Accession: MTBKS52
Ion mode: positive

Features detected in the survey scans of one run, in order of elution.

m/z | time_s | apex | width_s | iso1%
115.964 | 347 | 1.7e1 | 9 | -
143.958 | 347 | 5.1e0 | 4 | -
667.214 | 347 | 4.1e0 | 4 | -
102.009 | 348 | 5.1e0 | 4 | -
138.970 | 348 | 3.0e0 | 4 | -
149.951 | 349 | 9.1e0 | 5 | -
126.960 | 351 | 9.1e0 | 3 | -
176.973 | 351 | 5.7e0 | 5 | -
468.234 | 351 | 9.1e0 | 3 | -
140.977 | 351 | 7.1e0 | 3 | -
112.965 | 352 | 1.5e1 | 11 | -
117.934 | 352 | 6.1e0 | 3 | -
102.030 | 353 | 5.2e0 | 6 | -
329.986 | 353 | 2.1e1 | 2 | -
121.030 | 353 | 1.8e1 | 3 | -
237.962 | 354 | 3.5e1 | 4 | -
139.038 | 354 | 2.8e1 | 6 | -
1478.571 | 354 | 4.1e0 | 5 | -
111.982 | 355 | 2.1e1 | 4 | -
182.995 | 355 | 8.1e0 | 7 | -
158.003 | 357 | 1.8e1 | 4 | -
100.506 | 357 | 1.2e1 | 4 | -
1469.188 | 358 | 1.2e1 | 6 | -
130.008 | 358 | 9.1e0 | 3 | -
1471.639 | 358 | 5.2e0 | 4 | -
154.989 | 359 | 1.5e1 | 8 | -
171.993 | 359 | 1.3e1 | 5 | -
156.971 | 360 | 1.4e1 | 2 | -
115.961 | 361 | 1.3e1 | 5 | -
100.508 | 361 | 1.3e1 | 3 | -
159.965 | 361 | 1.4e1 | 5 | -
112.967 | 361 | 1.1e1 | 4 | -
303.881 | 362 | 6.1e0 | 5 | -
469.118 | 362 | 2.1e1 | 5 | -
184.981 | 362 | 1.0e1 | 3 | -
775.208 | 363 | 2.1e1 | 4 | -
182.980 | 363 | 1.4e1 | 4 | -
111.520 | 363 | 8.1e0 | 19 | -
141.960 | 363 | 3.7e1 | 23 | -
186.961 | 364 | 3.4e1 | 2 | -
236.943 | 364 | 8.1e0 | 5 | -
142.955 | 364 | 5.1e0 | 4 | -
671.192 | 365 | 1.4e1 | 3 | -
110.018 | 366 | 1.7e1 | 8 | -
130.004 | 366 | 8.1e0 | 6 | -
114.976 | 366 | 9.1e0 | 11 | -
111.986 | 367 | 1.8e1 | 4 | -
297.079 | 367 | 4.1e0 | 5 | -
159.966 | 368 | 1.2e1 | 4 | -
815.260 | 368 | 5.1e0 | 3 | -
144.988 | 368 | 3.0e0 | 3 | -
171.995 | 368 | 1.2e1 | 4 | -
130.009 | 368 | 9.1e0 | 5 | -
125.964 | 369 | 4.1e0 | 5 | -
169.988 | 370 | 1.3e1 | 4 | -
110.016 | 371 | 1.6e1 | 12 | -
145.931 | 371 | 1.2e1 | 5 | -
126.965 | 371 | 7.1e0 | 4 | -
112.016 | 372 | 2.4e1 | 40 | -
117.934 | 372 | 8.1e0 | 6 | -
866.031 | 372 | 2.0e0 | 3 | -
1118.356 | 372 | 2.0e0 | 4 | -
171.994 | 373 | 1.3e1 | 2 | -
159.965 | 373 | 9.1e0 | 4 | -
130.003 | 373 | 7.1e0 | 4 | -
142.972 | 373 | 6.1e0 | 5 | -
116.978 | 373 | 3.0e0 | 6 | -
154.990 | 374 | 1.5e1 | 3 | -
100.010 | 374 | 5.1e0 | 3 | -
1003.168 | 374 | 2.0e0 | 3 | -
505.085 | 374 | 2.0e0 | 4 | -
890.857 | 375 | 5.1e0 | 5 | -
111.983 | 375 | 1.6e1 | 4 | -
115.964 | 376 | 1.4e1 | 10 | -
430.132 | 378 | 3.6e1 | 3 | 33
161.133 | 378 | 1.1e1 | 3 | -
102.018 | 378 | 9.1e0 | 4 | -
463.306 | 378 | 6.1e0 | 3 | -
179.141 | 378 | 1.2e1 | 6 | -
102.092 | 378 | 7.1e0 | 6 | -
113.013 | 378 | 5.1e0 | 7 | -
510.135 | 378 | 3.0e0 | 4 | -
114.971 | 379 | 1.3e1 | 6 | -
236.941 | 379 | 8.1e0 | 4 | -
125.985 | 379 | 4.1e0 | 7 | -
725.638 | 379 | 2.1e0 | 5 | -
117.936 | 380 | 1.1e1 | 6 | -
210.933 | 380 | 2.0e0 | 5 | -
158.004 | 380 | 1.6e1 | 10 | -
124.952 | 380 | 3.0e0 | 6 | -
1127.650 | 380 | 2.0e0 | 4 | -
176.974 | 381 | 5.1e0 | 4 | -
699.233 | 382 | 3.0e0 | 4 | -
117.930 | 383 | 5.1e0 | 3 | -
100.012 | 383 | 3.0e0 | 4 | -
547.289 | 384 | 2.0e1 | 4 | -
112.519 | 384 | 7.1e0 | 9 | -
137.994 | 384 | 5.1e0 | 4 | -
113.018 | 384 | 5.1e0 | 3 | -
114.969 | 385 | 9.1e0 | 3 | -
